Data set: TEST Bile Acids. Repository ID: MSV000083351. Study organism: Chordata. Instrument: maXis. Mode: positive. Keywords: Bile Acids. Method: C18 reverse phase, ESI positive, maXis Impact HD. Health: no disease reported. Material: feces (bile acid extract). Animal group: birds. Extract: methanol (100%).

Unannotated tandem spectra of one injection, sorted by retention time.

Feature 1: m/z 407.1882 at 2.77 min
ms2 = {120.081: 64, 134.974: 21, 145.070: 26, 150.976: 24, 240.965: 24, 246.103: 20, 318.182: 26, 345.190: 23, 349.183: 342, 350.186: 72, 359.234: 23, 363.184: 25, 375.114: 20, 407.189: 999}

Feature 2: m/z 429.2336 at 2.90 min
ms2 = {103.038: 77, 120.078: 51, 133.089: 68, 169.132: 94, 177.038: 53, 180.936: 49, 185.170: 120, 197.137: 61, 212.835: 53, 215.139: 999, 216.140: 185, 221.050: 50, 255.060: 70, 265.819: 62, 331.218: 60, 336.164: 49, 351.141: 52, 355.041: 50}

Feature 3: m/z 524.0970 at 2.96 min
ms2 = {135.047: 23, 136.079: 28, 144.067: 22, 159.031: 22, 164.073: 24, 192.077: 74, 265.862: 23, 316.040: 226, 317.038: 91, 318.037: 23, 324.073: 22, 348.062: 999, 349.071: 147, 350.059: 55, 359.197: 31, 381.230: 24, 524.098: 48}

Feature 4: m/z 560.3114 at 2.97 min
ms2 = {116.070: 75, 120.080: 216, 122.039: 56, 136.074: 88, 159.080: 59, 199.106: 101, 213.123: 999, 214.129: 131, 219.150: 151, 247.145: 293, 285.121: 81, 314.176: 137, 346.189: 53, 418.733: 55, 513.223: 52}

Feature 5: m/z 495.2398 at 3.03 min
ms2 = {137.050: 10, 159.050: 11, 191.070: 35, 192.073: 14, 207.010: 11, 222.094: 10, 223.061: 13, 284.050: 22, 299.073: 26, 300.070: 14, 316.074: 98, 317.081: 52, 326.013: 9, 338.151: 9, 437.234: 228, 438.237: 60, 439.243: 19, 495.241: 999}

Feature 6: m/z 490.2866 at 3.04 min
ms2 = {103.038: 35, 119.064: 23, 133.060: 35, 159.043: 65, 177.112: 28, 191.029: 32, 191.069: 222, 207.056: 22, 223.057: 79, 267.144: 28, 284.048: 215, 285.058: 36, 296.068: 37, 299.075: 116, 316.076: 999, 317.081: 109, 318.072: 27, 473.255: 25}

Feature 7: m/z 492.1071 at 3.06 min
ms2 = {136.075: 36, 159.044: 41, 174.058: 38, 175.041: 35, 191.033: 46, 191.067: 290, 192.069: 38, 223.061: 83, 239.030: 32, 284.049: 216, 285.051: 38, 299.074: 261, 300.080: 84, 316.076: 999, 317.078: 141, 318.070: 79, 365.841: 30, 437.233: 107}

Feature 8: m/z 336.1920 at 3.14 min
ms2 = {97.069: 61, 119.052: 54, 120.081: 999, 121.084: 126, 122.092: 53, 130.973: 62, 164.984: 55, 177.104: 505, 178.105: 72, 189.073: 70, 224.932: 50, 254.914: 53, 300.041: 59, 331.210: 138}

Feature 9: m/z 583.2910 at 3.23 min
ms2 = {161.015: 51, 167.960: 65, 173.090: 67, 230.079: 49, 257.049: 52, 289.895: 53, 525.295: 126, 526.299: 89, 558.018: 190, 583.294: 999}

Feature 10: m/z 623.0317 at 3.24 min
ms2 = {289.942: 63, 329.957: 41, 331.953: 101, 333.949: 40, 351.960: 82, 353.955: 41, 393.970: 209, 413.976: 125, 415.971: 133, 455.986: 190, 457.983: 52, 475.993: 215, 477.990: 390, 478.987: 47, 540.005: 999, 541.008: 116, 558.016: 307, 623.031: 959}

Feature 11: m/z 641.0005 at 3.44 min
ms2 = {211.143: 189, 405.054: 143, 415.246: 147, 510.113: 145, 540.018: 183, 602.026: 999, 622.048: 149, 639.279: 177, 641.007: 161}

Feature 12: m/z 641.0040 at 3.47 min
ms2 = {154.047: 79, 185.090: 191, 186.097: 84, 187.109: 95, 254.999: 83, 298.179: 184, 318.204: 80, 415.255: 122, 508.271: 182, 602.021: 999, 603.033: 128}

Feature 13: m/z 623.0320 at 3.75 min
ms2 = {269.937: 43, 289.945: 55, 329.957: 39, 331.953: 114, 333.950: 41, 351.961: 78, 393.971: 232, 413.977: 149, 415.973: 135, 455.986: 207, 457.983: 57, 475.993: 216, 477.989: 395, 478.989: 42, 540.006: 963, 541.007: 103, 558.016: 324, 623.032: 999}

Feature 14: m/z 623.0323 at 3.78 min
ms2 = {289.943: 71, 329.959: 44, 331.954: 113, 351.959: 74, 373.964: 41, 393.970: 193, 395.966: 52, 413.976: 129, 415.972: 129, 455.988: 187, 457.982: 51, 475.994: 211, 477.989: 361, 478.989: 47, 540.006: 950, 541.010: 108, 558.016: 327, 623.032: 999}

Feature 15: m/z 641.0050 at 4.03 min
ms2 = {255.209: 158, 257.037: 126, 263.126: 132, 365.432: 145, 480.977: 143, 522.345: 126, 538.254: 182, 540.015: 158, 556.264: 147, 573.228: 160, 599.185: 128, 602.025: 999, 603.016: 143, 641.004: 143}

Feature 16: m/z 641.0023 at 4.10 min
ms2 = {112.077: 186, 116.072: 184, 120.079: 205, 130.154: 170, 189.163: 170, 456.157: 163, 458.119: 167, 540.007: 193, 556.242: 186, 557.256: 186, 570.245: 196, 602.027: 999, 616.197: 186, 640.996: 212}

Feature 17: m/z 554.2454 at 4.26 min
ms2 = {99.059: 45, 107.084: 47, 126.023: 53, 148.004: 47, 191.068: 45, 208.060: 52, 223.003: 49, 249.164: 41, 334.989: 44, 459.238: 46, 516.185: 55, 516.849: 48, 518.212: 90, 519.231: 58, 535.209: 46, 536.239: 243, 537.236: 45, 554.250: 999}

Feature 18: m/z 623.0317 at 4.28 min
ms2 = {289.943: 60, 290.927: 38, 331.954: 118, 351.960: 93, 353.956: 59, 373.964: 53, 393.971: 226, 413.978: 127, 415.974: 143, 455.988: 228, 457.984: 51, 475.993: 212, 477.989: 381, 478.988: 39, 540.006: 999, 541.008: 95, 558.016: 332, 623.032: 921}

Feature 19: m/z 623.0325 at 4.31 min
ms2 = {287.946: 44, 289.944: 89, 331.953: 129, 351.961: 100, 353.956: 48, 393.971: 250, 413.976: 141, 415.973: 136, 455.988: 229, 457.984: 60, 475.993: 236, 477.989: 415, 478.993: 44, 540.006: 999, 541.010: 126, 558.016: 344, 559.016: 41, 623.031: 979}

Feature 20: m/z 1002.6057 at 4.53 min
ms2 = {339.268: 24, 464.282: 999, 465.285: 331, 466.284: 95, 482.293: 147, 483.297: 46, 500.304: 29}

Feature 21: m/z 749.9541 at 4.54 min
ms2 = {339.268: 35, 464.282: 999, 465.285: 314, 466.283: 83, 482.293: 125, 483.296: 36, 500.303: 23}

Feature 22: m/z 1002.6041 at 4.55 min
ms2 = {339.268: 22, 464.282: 999, 465.285: 335, 466.284: 91, 482.292: 136, 483.296: 47, 500.303: 28}

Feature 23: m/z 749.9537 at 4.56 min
ms2 = {201.163: 20, 339.268: 32, 464.282: 999, 465.285: 304, 466.284: 74, 482.293: 123, 483.297: 40, 500.303: 21}

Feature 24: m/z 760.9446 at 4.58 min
ms2 = {148.002: 47, 175.145: 41, 201.163: 28, 339.269: 34, 464.283: 999, 465.286: 307, 466.285: 88, 482.294: 158, 483.301: 32, 486.264: 225, 487.269: 88, 504.275: 250, 505.278: 96, 522.283: 574, 523.287: 242, 524.286: 67}

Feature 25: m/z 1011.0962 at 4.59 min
ms2 = {464.283: 968, 465.288: 280, 466.285: 112, 482.293: 365, 483.294: 142, 484.293: 52, 500.302: 92, 501.299: 55, 504.275: 111, 505.274: 27, 522.286: 999, 523.288: 333, 524.292: 98, 525.287: 25, 544.271: 25, 999.599: 97, 1000.599: 49, 1001.607: 34}

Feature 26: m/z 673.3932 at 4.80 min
ms2 = {121.103: 34, 124.078: 36, 131.087: 35, 199.024: 64, 215.179: 33, 261.107: 34, 261.149: 34, 340.297: 37, 405.790: 35, 406.029: 35, 497.358: 354, 498.371: 164, 515.363: 82, 607.277: 34, 671.363: 52, 671.418: 33, 673.391: 999}

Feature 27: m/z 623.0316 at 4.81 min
ms2 = {269.936: 43, 287.948: 50, 289.944: 62, 291.937: 42, 331.954: 111, 351.959: 68, 353.954: 45, 393.970: 222, 413.976: 143, 415.972: 128, 455.988: 155, 457.982: 63, 475.993: 230, 477.989: 389, 540.006: 985, 541.008: 123, 558.016: 308, 623.032: 999}

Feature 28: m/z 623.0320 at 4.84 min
ms2 = {289.943: 58, 290.926: 39, 331.954: 86, 351.961: 94, 353.954: 48, 373.965: 49, 393.971: 238, 413.977: 136, 415.973: 131, 455.988: 184, 457.982: 61, 475.993: 231, 477.989: 405, 478.990: 45, 540.005: 999, 541.007: 105, 558.015: 313, 623.031: 937}

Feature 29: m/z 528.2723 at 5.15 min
ms2 = {107.089: 17, 132.101: 13, 163.152: 13, 164.150: 14, 187.146: 13, 316.155: 13, 466.297: 21, 504.194: 13, 504.230: 15, 518.229: 13, 519.209: 14, 520.215: 127, 522.263: 18, 528.272: 999}

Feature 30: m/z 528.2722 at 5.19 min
ms2 = {175.145: 59, 207.181: 42, 238.974: 41, 252.938: 42, 296.031: 42, 342.391: 42, 353.169: 49, 471.171: 51, 528.274: 999}

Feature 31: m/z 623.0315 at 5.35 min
ms2 = {287.948: 56, 289.945: 54, 331.954: 115, 333.949: 48, 351.959: 72, 373.963: 44, 393.971: 191, 413.977: 142, 415.973: 163, 455.988: 207, 457.983: 45, 475.994: 249, 477.989: 381, 540.006: 999, 541.008: 122, 558.017: 331, 559.020: 47, 623.032: 973}

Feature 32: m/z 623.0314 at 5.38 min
ms2 = {269.936: 45, 287.948: 52, 289.944: 66, 311.947: 44, 331.954: 132, 351.961: 89, 353.956: 43, 393.970: 226, 413.975: 133, 415.971: 150, 455.987: 195, 457.980: 60, 475.994: 214, 477.990: 402, 540.005: 952, 541.007: 126, 558.016: 338, 623.032: 999}

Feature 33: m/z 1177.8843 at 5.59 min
ms2 = {339.268: 54, 357.278: 999, 358.281: 251, 359.286: 33, 375.289: 212, 376.293: 57, 767.583: 22, 785.591: 108, 786.596: 63}

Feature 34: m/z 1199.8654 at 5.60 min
ms2 = {415.282: 999, 416.285: 259, 417.289: 38, 433.292: 191, 434.295: 52, 807.574: 184, 808.578: 99, 809.580: 27}

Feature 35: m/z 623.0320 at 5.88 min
ms2 = {289.942: 59, 290.928: 53, 331.953: 113, 333.951: 47, 351.959: 85, 353.956: 50, 393.970: 211, 395.967: 43, 413.975: 124, 415.971: 140, 455.986: 190, 457.983: 65, 475.992: 205, 477.989: 336, 540.005: 999, 541.008: 111, 558.016: 344, 623.031: 969}

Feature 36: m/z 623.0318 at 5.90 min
ms2 = {269.937: 48, 289.944: 67, 291.938: 55, 331.952: 115, 351.962: 109, 353.955: 58, 393.970: 227, 413.977: 161, 415.971: 133, 455.988: 206, 457.985: 65, 475.993: 224, 477.990: 399, 478.991: 50, 540.006: 999, 541.009: 129, 558.017: 335, 623.032: 980}

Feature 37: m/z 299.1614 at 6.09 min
ms2 = {145.108: 243, 149.132: 176, 158.193: 377, 167.945: 181, 168.944: 292, 186.220: 279, 263.164: 178, 299.165: 999}

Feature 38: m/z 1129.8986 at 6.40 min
ms2 = {169.122: 21, 195.138: 27, 209.154: 20, 223.169: 27, 245.226: 23, 263.200: 21, 323.273: 36, 341.283: 134, 342.288: 31, 359.294: 999, 360.297: 265, 361.300: 34}

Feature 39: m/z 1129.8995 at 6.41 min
ms2 = {135.115: 21, 149.131: 35, 163.148: 28, 169.122: 32, 177.163: 28, 195.138: 43, 205.195: 23, 209.152: 22, 223.170: 34, 245.226: 35, 249.186: 28, 263.199: 38, 323.273: 41, 341.284: 165, 342.288: 36, 359.294: 999, 360.298: 262, 361.300: 36}

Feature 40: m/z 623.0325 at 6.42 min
ms2 = {289.944: 53, 290.928: 40, 329.957: 43, 331.953: 114, 351.961: 72, 373.965: 39, 393.969: 222, 413.976: 158, 415.973: 136, 455.988: 201, 457.982: 65, 475.994: 248, 477.990: 363, 478.988: 38, 540.006: 987, 541.008: 98, 558.017: 308, 623.032: 999}

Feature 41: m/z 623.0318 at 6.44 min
ms2 = {289.944: 66, 290.926: 46, 311.947: 47, 329.957: 43, 331.953: 97, 351.959: 97, 393.970: 246, 413.977: 138, 415.973: 128, 455.988: 185, 457.982: 71, 475.993: 246, 477.988: 414, 478.990: 47, 540.006: 999, 541.007: 119, 558.017: 335, 623.032: 926}

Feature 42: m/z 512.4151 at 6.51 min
ms2 = {104.111: 103, 125.001: 93, 133.086: 999, 151.100: 50, 176.996: 54, 177.113: 734, 184.073: 151, 221.135: 63, 239.147: 122, 266.169: 55, 283.173: 189, 283.261: 94, 327.200: 619, 328.207: 215, 331.214: 50, 455.279: 68, 510.287: 67}

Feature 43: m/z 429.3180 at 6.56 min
ms2 = {172.014: 69, 173.136: 64, 203.031: 42, 258.044: 43, 311.294: 383, 312.295: 123, 313.301: 61, 324.323: 204, 341.233: 46, 429.318: 999}

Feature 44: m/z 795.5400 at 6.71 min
ms2 = {106.077: 23, 131.075: 24, 135.083: 24, 339.942: 27, 540.006: 60, 572.586: 24, 602.023: 46, 709.926: 29, 711.935: 50, 712.935: 54, 721.478: 23, 727.944: 45, 728.923: 26, 729.926: 71, 731.922: 63, 795.542: 999}

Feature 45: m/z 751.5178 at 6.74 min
ms2 = {133.086: 18, 159.093: 7, 177.112: 12, 184.072: 19, 203.015: 7, 203.986: 8, 245.201: 7, 424.232: 7, 426.286: 7, 455.029: 7, 540.004: 10, 548.333: 14, 602.034: 6, 751.517: 999}

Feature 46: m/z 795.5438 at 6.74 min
ms2 = {105.030: 33, 184.076: 57, 274.997: 37, 540.009: 83, 543.172: 34, 582.021: 50, 602.024: 33, 709.932: 65, 711.937: 78, 729.929: 154, 730.942: 60, 731.930: 39, 747.945: 33, 749.931: 44, 795.546: 999}

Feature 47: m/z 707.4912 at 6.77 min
ms2 = {97.102: 8, 107.968: 8, 133.087: 18, 176.101: 8, 270.994: 9, 300.970: 10, 355.175: 11, 420.887: 11, 707.491: 999}

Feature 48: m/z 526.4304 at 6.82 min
ms2 = {104.106: 77, 133.086: 999, 177.112: 549, 184.073: 894, 195.122: 81, 221.133: 92, 239.147: 125, 263.045: 95, 283.174: 92, 319.113: 80, 327.203: 488, 328.208: 82, 329.204: 61, 341.297: 65, 375.174: 171, 401.269: 58, 431.228: 59, 524.369: 75}

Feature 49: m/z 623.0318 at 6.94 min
ms2 = {287.947: 66, 289.944: 79, 331.954: 137, 351.959: 104, 353.955: 69, 373.961: 51, 393.971: 217, 413.977: 138, 415.972: 144, 455.987: 209, 457.983: 60, 475.993: 272, 477.988: 425, 540.007: 996, 541.010: 123, 558.016: 352, 559.019: 55, 623.032: 999}

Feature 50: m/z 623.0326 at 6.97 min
ms2 = {289.944: 72, 290.928: 50, 331.955: 124, 351.960: 82, 353.956: 45, 393.970: 201, 413.977: 148, 415.972: 123, 455.988: 167, 457.985: 52, 475.994: 192, 477.989: 368, 478.987: 45, 540.006: 923, 541.010: 113, 558.018: 286, 559.018: 44, 623.032: 999}

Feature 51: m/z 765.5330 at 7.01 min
ms2 = {133.083: 36, 177.113: 48, 184.077: 47, 412.112: 23, 622.023: 25, 675.283: 22, 765.531: 999}

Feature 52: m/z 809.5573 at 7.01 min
ms2 = {177.117: 45, 184.071: 362, 330.209: 42, 389.184: 42, 806.429: 49, 809.561: 999}

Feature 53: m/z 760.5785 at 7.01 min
ms2 = {123.003: 44, 131.074: 45, 133.089: 137, 177.112: 203, 184.074: 999, 185.076: 76, 398.244: 46, 547.328: 92, 668.359: 44, 677.955: 47, 695.969: 57}

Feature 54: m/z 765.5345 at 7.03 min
ms2 = {95.049: 25, 157.055: 25, 184.074: 105, 204.094: 28, 209.023: 31, 233.081: 26, 353.159: 31, 385.230: 31, 537.406: 33, 765.532: 999}

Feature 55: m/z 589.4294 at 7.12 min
ms2 = {95.054: 13, 98.984: 16, 120.984: 10, 167.120: 11, 177.123: 45, 191.027: 10, 207.103: 17, 292.984: 10, 316.961: 11, 505.257: 10, 558.003: 16, 589.426: 999}

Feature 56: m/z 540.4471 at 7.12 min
ms2 = {104.109: 48, 133.085: 999, 134.089: 85, 177.111: 340, 201.128: 47, 222.144: 49, 231.074: 43, 234.113: 43, 239.150: 76, 256.271: 107, 261.168: 43, 283.169: 51, 283.263: 90, 284.298: 90, 311.289: 72, 327.202: 469, 328.209: 60, 457.346: 51}

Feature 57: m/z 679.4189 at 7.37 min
ms2 = {184.072: 87, 243.111: 30, 289.186: 34, 320.001: 30, 360.142: 35, 473.244: 41, 679.418: 999}

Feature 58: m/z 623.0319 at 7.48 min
ms2 = {287.949: 55, 289.944: 73, 291.938: 44, 331.955: 116, 351.960: 89, 353.956: 41, 393.972: 199, 395.966: 46, 413.976: 157, 415.972: 168, 455.988: 202, 457.984: 60, 475.993: 242, 477.989: 400, 540.006: 999, 541.006: 102, 558.016: 304, 623.032: 938}

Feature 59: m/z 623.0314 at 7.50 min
ms2 = {289.942: 61, 329.960: 45, 331.954: 113, 351.960: 86, 353.955: 46, 373.964: 45, 393.971: 228, 395.966: 57, 413.975: 136, 415.972: 140, 455.987: 185, 457.984: 65, 475.993: 202, 477.989: 383, 540.006: 999, 541.008: 117, 558.016: 307, 623.031: 969}

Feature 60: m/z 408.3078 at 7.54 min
ms2 = {136.076: 60, 137.084: 43, 150.089: 89, 151.095: 37, 164.105: 85, 178.118: 151, 179.123: 94, 192.133: 100, 206.118: 38, 206.153: 173, 207.152: 52, 220.165: 37, 221.174: 60, 248.161: 89, 249.168: 51, 250.177: 999, 251.182: 75, 266.172: 345}

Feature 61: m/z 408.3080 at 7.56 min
ms2 = {109.041: 27, 123.068: 47, 136.071: 42, 137.079: 35, 150.087: 119, 164.107: 129, 165.113: 34, 173.145: 30, 178.121: 236, 192.135: 221, 193.138: 34, 206.154: 194, 221.175: 81, 248.161: 118, 250.178: 999, 251.181: 146, 266.171: 301, 267.176: 58}

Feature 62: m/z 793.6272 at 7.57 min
ms2 = {151.094: 40, 165.108: 53, 178.121: 93, 192.131: 74, 206.118: 44, 206.153: 109, 207.156: 42, 220.168: 63, 221.174: 618, 222.180: 157, 236.155: 69, 248.158: 73, 250.178: 999, 251.183: 171, 266.171: 335, 267.175: 57, 407.295: 75, 408.305: 45}

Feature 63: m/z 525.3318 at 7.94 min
ms2 = {95.085: 35, 184.074: 230, 254.246: 35, 321.129: 34, 362.359: 30, 467.304: 64, 522.598: 117, 523.370: 44, 523.595: 55, 525.336: 999}

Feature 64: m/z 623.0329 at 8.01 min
ms2 = {289.944: 67, 291.939: 54, 329.958: 51, 331.954: 122, 351.962: 67, 353.956: 56, 393.972: 229, 395.967: 50, 413.980: 135, 415.973: 164, 455.987: 192, 457.985: 47, 475.993: 220, 477.990: 394, 540.007: 999, 541.010: 109, 558.017: 317, 623.033: 934}

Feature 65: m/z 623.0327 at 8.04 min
ms2 = {287.947: 53, 289.942: 65, 331.954: 126, 351.961: 81, 353.954: 48, 393.971: 213, 395.966: 53, 413.977: 156, 415.973: 160, 455.987: 219, 457.987: 63, 475.994: 242, 477.990: 422, 478.990: 51, 540.006: 999, 541.010: 125, 558.017: 369, 623.033: 985}

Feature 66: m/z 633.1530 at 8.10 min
ms2 = {167.055: 53, 223.062: 118, 224.065: 53, 225.049: 103, 227.043: 52, 285.013: 113, 287.007: 80, 299.061: 71, 300.062: 81, 305.018: 92, 355.069: 75, 356.070: 84, 357.068: 207, 359.026: 100, 361.032: 58, 373.106: 72, 631.479: 68, 633.151: 999}

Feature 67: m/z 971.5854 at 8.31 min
ms2 = {259.169: 388, 260.170: 328, 261.170: 67, 369.205: 130, 443.251: 131, 677.397: 186, 678.406: 74, 720.424: 69, 733.422: 110, 734.435: 191, 735.444: 115, 736.422: 71, 751.442: 69, 897.505: 84, 938.593: 999, 939.596: 451, 940.574: 174, 971.586: 948}

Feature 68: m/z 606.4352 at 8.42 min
ms2 = {148.074: 82, 177.131: 93, 188.107: 60, 202.085: 88, 207.106: 61, 217.122: 92, 258.141: 71, 262.147: 55, 276.161: 446, 277.165: 98, 304.157: 168, 305.163: 76, 322.165: 999, 323.169: 137, 389.283: 112, 434.284: 185, 435.296: 56, 606.444: 89}

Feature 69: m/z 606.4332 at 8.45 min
ms2 = {121.062: 186, 160.074: 197, 164.083: 181, 177.127: 609, 178.129: 274, 207.014: 163, 207.105: 235, 263.163: 367, 276.157: 506, 277.157: 170, 322.166: 999, 323.177: 190, 442.307: 223, 603.462: 167}

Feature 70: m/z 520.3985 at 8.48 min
ms2 = {107.089: 64, 149.093: 60, 163.110: 114, 181.122: 76, 190.122: 95, 191.106: 253, 209.119: 107, 219.100: 86, 232.131: 162, 250.146: 999, 251.148: 146, 278.135: 92, 296.151: 334, 297.158: 90, 359.159: 46, 408.278: 108, 486.270: 53, 520.399: 205}

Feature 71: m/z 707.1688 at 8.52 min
ms2 = {167.054: 49, 184.073: 85, 223.065: 138, 225.053: 53, 285.009: 97, 287.007: 56, 299.060: 141, 300.060: 76, 301.058: 95, 302.058: 48, 355.073: 158, 356.073: 101, 357.069: 198, 358.070: 74, 359.025: 90, 361.032: 101, 362.027: 47, 707.172: 999}

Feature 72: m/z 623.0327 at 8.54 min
ms2 = {289.943: 52, 290.926: 45, 331.953: 111, 351.961: 73, 373.964: 53, 393.971: 220, 413.978: 141, 415.973: 135, 455.988: 183, 457.985: 62, 475.995: 220, 477.991: 328, 478.987: 49, 540.006: 909, 541.010: 131, 558.018: 326, 559.020: 48, 623.033: 999}

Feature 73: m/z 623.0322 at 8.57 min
ms2 = {287.949: 48, 289.945: 81, 290.928: 46, 331.953: 111, 351.961: 92, 353.958: 51, 393.971: 215, 395.966: 42, 413.977: 134, 415.974: 128, 455.987: 172, 457.984: 59, 475.994: 232, 477.989: 349, 540.007: 956, 541.008: 112, 558.018: 332, 623.033: 999}

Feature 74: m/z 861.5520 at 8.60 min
ms2 = {149.059: 85, 163.111: 104, 219.176: 65, 415.175: 999, 416.178: 304, 417.182: 62, 471.238: 897, 472.242: 284, 527.301: 822, 528.303: 261, 529.301: 63, 563.226: 146, 564.230: 71, 581.237: 113, 583.359: 61, 619.292: 125, 675.351: 152, 731.414: 82}
